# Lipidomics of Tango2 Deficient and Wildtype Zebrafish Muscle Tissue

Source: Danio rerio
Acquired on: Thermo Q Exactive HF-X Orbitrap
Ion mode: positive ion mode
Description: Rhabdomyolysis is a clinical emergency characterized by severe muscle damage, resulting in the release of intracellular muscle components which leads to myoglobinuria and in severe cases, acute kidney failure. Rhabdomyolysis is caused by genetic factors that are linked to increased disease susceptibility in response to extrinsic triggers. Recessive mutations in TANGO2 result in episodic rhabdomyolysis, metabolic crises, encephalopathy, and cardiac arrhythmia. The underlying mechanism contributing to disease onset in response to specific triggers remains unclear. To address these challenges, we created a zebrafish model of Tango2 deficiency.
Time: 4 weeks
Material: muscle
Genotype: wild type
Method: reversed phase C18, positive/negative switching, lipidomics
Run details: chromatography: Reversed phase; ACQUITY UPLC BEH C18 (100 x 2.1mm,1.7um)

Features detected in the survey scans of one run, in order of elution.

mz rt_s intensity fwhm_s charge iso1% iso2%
649.5206 973 2.4e6 17 - - -
1010.9111 974 4.1e7 17 1 73 27
663.6286 974 3.2e7 8 1 49 -
896.8548 974 1.3e7 13 1 23 -
594.5544 974 9.7e6 13 1 27 -
1015.8573 976 3.1e6 15 1 75 -
240.2323 976 2.7e6 13 - - -
951.8354 977 1.5e7 13 1 75 32
967.8099 977 6.5e6 12 1 63 29
1002.9031 977 4.3e6 13 1 76 -
591.5714 978 3.1e6 7 - - -
621.5822 980 5.3e7 12 1 44 10
925.8198 980 2.0e7 13 - - -
675.6288 980 1.5e7 11 1 45 -
941.7943 980 7.8e6 13 1 60 25
977.8500 980 7.2e6 13 - - -
976.8893 980 6.3e6 12 1 46 -
993.8262 980 3.5e6 9 1 58 -
895.8528 981 4.0e7 13 - - -
673.6134 981 1.8e7 15 1 49 -
915.7779 981 2.8e6 11 - - -
646.5864 981 2.3e6 9 - - -
1068.1418 982 2.9e6 8 1 87 -
998.9124 985 1.8e7 19 1 73 -
1048.9284 986 4.0e6 12 1 72 -
687.6292 988 5.1e7 13 1 48 -
991.8661 988 9.0e6 22 1 77 -
677.6439 988 4.6e6 15 1 47 -
715.6601 989 6.0e6 15 1 39 -
1023.9156 989 5.1e6 8 1 94 -
1007.8395 989 4.2e6 15 1 73 -
920.7715 989 3.9e6 57 - - -
1043.9418 989 2.5e6 16 - - -
965.8515 990 3.3e7 11 1 62 23
981.8246 990 1.2e7 11 1 73 25
1016.9200 990 9.8e6 12 1 71 -
1097.9233 990 8.6e6 17 - - -
950.8822 990 3.8e6 9 1 42 -
943.8680 990 2.7e6 9 - - -
565.5675 992 2.3e6 67 - - -
939.8361 993 4.1e7 8 1 64 20
633.5822 993 3.4e7 9 1 45 -
988.9196 993 2.8e7 16 1 27 -
689.6435 993 1.9e7 13 1 48 -
955.8094 993 1.5e7 8 1 69 27
990.9042 993 1.3e7 8 1 55 14
1070.9044 993 8.3e6 16 1 86 39
923.8640 993 7.1e6 9 1 62 25
1042.9337 993 3.9e6 20 - - -
1038.9431 994 1.3e7 19 1 76 -
1088.9597 994 3.5e6 16 1 74 -
1489.2205 994 2.6e6 7 1 94 68
607.5665 996 4.6e7 8 1 41 8
663.6244 996 2.8e7 12 1 39 8
913.8207 996 1.6e7 8 1 69 24
929.7937 996 7.5e6 7 1 53 -
1090.9744 996 3.3e6 29 - - -
897.8450 996 3.3e6 7 - - -
739.6606 996 2.5e6 16 - - -
1044.8909 996 2.4e6 16 1 85 -
1205.1380 997 5.8e6 11 1 88 38
1098.9272 997 4.5e6 18 1 43 -
1012.9279 998 4.3e7 19 1 69 26
995.9004 998 2.3e6 11 - - -
713.6450 1000 7.4e6 20 1 49 -
717.6760 1000 6.4e6 11 1 49 -
1017.8777 1000 3.8e6 11 1 82 -
691.6604 1001 7.6e6 8 1 44 -
1091.9777 1004 2.7e6 29 - - -
565.9118 1004 2.4e6 105 - - -
974.9124 1005 4.0e7 12 1 70 26
979.8660 1005 4.6e6 12 - - -
675.6294 1007 2.1e7 11 1 44 25
1000.9284 1008 1.3e7 15 1 71 -
953.8521 1008 8.9e6 12 1 69 24
969.8259 1008 4.2e6 12 1 58 27
1004.9209 1008 3.0e6 14 1 71 -
649.6138 1009 2.7e7 14 1 43 11
927.8358 1009 4.5e6 15 - - -
922.8809 1011 3.5e7 14 1 62 20
1064.9586 1011 5.8e6 27 1 78 -
1026.9441 1011 3.5e6 25 1 79 -
715.6607 1018 7.8e6 16 1 49 -
993.8821 1019 6.6e6 11 1 74 28
1016.9516 1019 5.1e6 23 - - -
1009.8564 1019 3.1e6 12 1 77 29
689.6448 1022 2.5e7 11 1 51 21
661.6135 1023 1.5e7 11 1 51 -
967.8687 1023 1.2e7 10 1 68 26
1018.9362 1023 3.9e6 8 1 62 -
983.8344 1023 2.4e6 5 1 76 -
663.6290 1024 3.8e7 8 1 46 9
1014.9438 1024 1.8e7 23 1 73 -
717.6751 1024 4.2e6 14 1 56 -
1092.9916 1024 3.4e6 32 - - -
936.8963 1026 4.5e7 8 1 65 24
917.8543 1026 2.8e7 11 1 68 24
1219.1531 1026 2.8e7 11 1 87 41
635.5978 1026 1.0e7 8 1 51 -
941.8520 1026 5.3e6 8 1 79 27
957.8243 1026 2.7e6 8 1 50 -
1224.1078 1026 2.6e6 12 1 98 47
1078.9968 1029 6.5e6 8 1 71 31
805.7290 1029 5.1e6 8 1 49 -
833.7616 1029 2.6e6 8 - - -
1195.1263 1030 1.3e7 8 1 94 48
1040.9596 1031 1.4e7 12 1 79 31
741.6765 1031 2.6e6 11 1 50 -
1002.9439 1034 8.1e6 17 1 77 29
1066.9751 1034 7.4e6 21 1 78 31
1119.0064 1037 2.5e6 14 1 83 35
703.6608 1038 3.0e6 14 1 48 -
976.9282 1040 1.4e7 15 1 71 28
677.6450 1041 5.8e6 17 1 49 -
1028.9602 1041 3.4e6 19 1 76 34
950.9126 1042 1.1e7 17 1 64 24
1093.9958 1042 2.5e6 30 1 54 -
1016.9595 1051 4.2e6 13 1 73 30
919.7154 1064 2.3e6 35 1 58 -
893.6993 1064 2.2e6 29 1 59 -
760.5856 1090 4.1e7 23 1 45 14
806.5702 1090 1.7e7 25 - - -
758.5698 1090 1.4e7 22 1 46 -
782.5696 1090 1.4e7 23 1 48 -
734.5700 1090 1.2e7 22 - - -
784.5852 1090 1.1e7 22 1 46 -
756.5544 1090 9.8e6 23 1 46 -
788.6164 1090 8.8e6 23 1 46 13
780.5544 1090 8.7e6 23 1 51 -
808.5831 1090 5.8e6 25 1 43 -
774.6011 1090 5.7e6 22 - - -
732.5543 1090 4.7e6 22 1 41 -
787.6047 1090 4.6e6 22 - - -
746.5700 1090 3.0e6 23 1 47 -
772.5855 1090 2.8e6 22 1 47 -
833.5892 1090 2.7e6 22 - - -
748.5846 1090 2.4e6 23 1 45 -
830.5699 1090 2.3e6 23 - - -
754.5389 1091 2.6e6 22 1 45 -
804.5538 1091 2.4e6 25 - - -
735.5735 1094 5.5e6 23 - - -
775.6047 1094 2.7e6 22 - - -
810.6002 1094 2.4e6 23 1 47 -
786.6010 1096 9.9e6 23 - - -
807.5736 1096 8.7e6 23 - - -
832.5858 1096 5.2e6 23 - - -
834.6010 1096 5.0e6 25 1 55 -
